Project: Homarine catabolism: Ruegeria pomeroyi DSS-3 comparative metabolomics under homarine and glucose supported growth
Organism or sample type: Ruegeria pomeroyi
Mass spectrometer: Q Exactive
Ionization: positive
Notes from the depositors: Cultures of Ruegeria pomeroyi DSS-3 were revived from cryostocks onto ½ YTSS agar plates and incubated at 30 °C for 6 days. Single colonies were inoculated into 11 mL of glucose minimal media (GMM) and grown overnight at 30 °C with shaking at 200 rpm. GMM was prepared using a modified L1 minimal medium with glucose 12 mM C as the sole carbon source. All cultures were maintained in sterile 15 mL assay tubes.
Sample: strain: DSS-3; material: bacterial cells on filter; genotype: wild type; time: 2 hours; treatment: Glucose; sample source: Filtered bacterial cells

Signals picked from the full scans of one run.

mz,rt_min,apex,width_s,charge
136.1029,4.78,1.7e4,15,-
372.0778,4.81,1.6e4,18,-
170.0596,4.83,4.0e4,20,-
538.1633,4.83,2.5e4,23,-
311.2328,4.83,2.3e4,73,-
97.0845,4.83,1.9e4,45,-
151.0915,4.83,1.7e4,51,-
198.1125,4.83,1.6e4,11,-
269.1009,4.84,1.1e5,31,-
167.1543,4.84,2.1e4,4,-
552.8710,4.84,1.6e4,15,-
164.1071,4.86,1.7e4,80,-
211.1076,4.86,1.7e4,33,-
482.4047,4.88,1.8e4,9,-
137.0380,4.88,1.8e4,19,-
244.1908,4.88,1.8e4,138,-
186.1126,4.88,1.7e4,23,-
270.1094,4.89,9.6e4,31,1
334.3103,4.89,1.9e4,53,-
144.1383,4.91,1.9e5,27,-
62.9824,4.91,2.6e4,15,-
367.3319,4.91,1.9e4,89,-
132.0557,4.91,1.7e4,106,-
288.2532,4.92,1.7e4,30,-
129.1023,4.94,2.1e5,8,-
182.1035,4.94,2.0e5,4,-
195.0877,4.94,2.0e5,4,-
143.0815,4.94,2.0e5,7,-
195.1237,4.94,1.9e5,4,-
100.0873,4.94,1.9e5,5,-
232.1193,4.94,1.8e5,4,-
81.0454,4.94,1.8e5,203,1
233.1142,4.94,1.8e5,6,-
85.0402,4.94,1.7e5,5,-
204.1243,4.94,1.7e5,5,-
129.0660,4.94,1.7e5,4,-
141.0658,4.94,1.7e5,4,-
96.0561,4.94,1.6e5,4,-
135.0665,4.94,1.6e5,7,-
130.0612,4.94,1.5e5,5,-
157.0971,4.94,1.5e5,6,-
221.1149,4.94,1.4e5,6,-
216.1241,4.94,1.3e5,5,-
69.0454,4.94,1.3e5,5,-
203.1044,4.94,1.3e5,6,-
71.0611,4.94,1.1e5,5,-
111.0668,4.94,1.1e5,4,-
107.0607,4.94,1.0e5,4,-
127.0615,4.94,9.3e4,4,-
202.1802,4.94,8.7e4,4,-
262.1422,4.94,8.5e4,4,-
121.0762,4.94,8.1e4,7,-
84.0450,4.94,7.9e4,5,-
100.0397,4.94,7.6e4,5,-
169.0971,4.94,7.6e4,4,-
114.0552,4.94,7.1e4,7,-
159.0763,4.94,6.5e4,8,-
257.1132,4.94,6.4e4,28,-
217.1080,4.94,5.2e4,4,-
72.0451,4.94,5.0e4,4,-
132.0769,4.94,4.8e4,6,-
180.0956,4.94,4.3e4,4,-
105.0663,4.94,4.3e4,6,-
153.0659,4.94,4.1e4,7,-
231.1235,4.94,4.1e4,5,-
228.1237,4.94,3.8e4,7,-
155.1179,4.94,3.6e4,6,-
76.0764,4.94,3.6e4,5,-
177.0883,4.94,3.4e4,4,-
165.0896,4.94,3.4e4,7,-
134.1177,4.96,1.9e4,40,-
258.2793,4.96,1.6e4,48,-
273.0891,4.97,1.1e5,29,-
162.1108,4.97,2.3e4,71,-
306.1811,4.97,2.2e4,20,-
216.0666,4.97,2.1e4,62,-
119.0355,5.00,3.0e4,21,-
245.0880,5.00,2.8e4,24,-
145.1417,5.00,1.8e4,21,-
292.0355,5.00,1.6e4,14,-
355.3679,5.00,1.6e4,6,-
60.0452,5.02,2.0e5,28,-
405.1994,5.02,1.9e4,17,-
479.1920,5.04,3.1e4,27,-
610.1838,5.04,2.1e4,36,-
218.9364,5.07,1.9e4,32,-
137.0652,5.08,2.1e5,12,-
120.1021,5.08,2.2e4,13,-
170.0813,5.08,1.8e4,24,-
247.1652,5.08,1.7e4,33,-
140.0819,5.10,2.0e5,4,-
97.0765,5.10,1.7e5,5,-
110.0717,5.10,1.7e5,4,-
122.0715,5.10,1.4e5,5,-
124.0871,5.10,1.3e5,4,-
137.0823,5.10,1.3e5,7,-
84.0563,5.10,1.1e5,4,-
151.0976,5.10,9.7e4,4,-
154.0976,5.10,9.4e4,5,-
85.0766,5.10,7.8e4,8,-
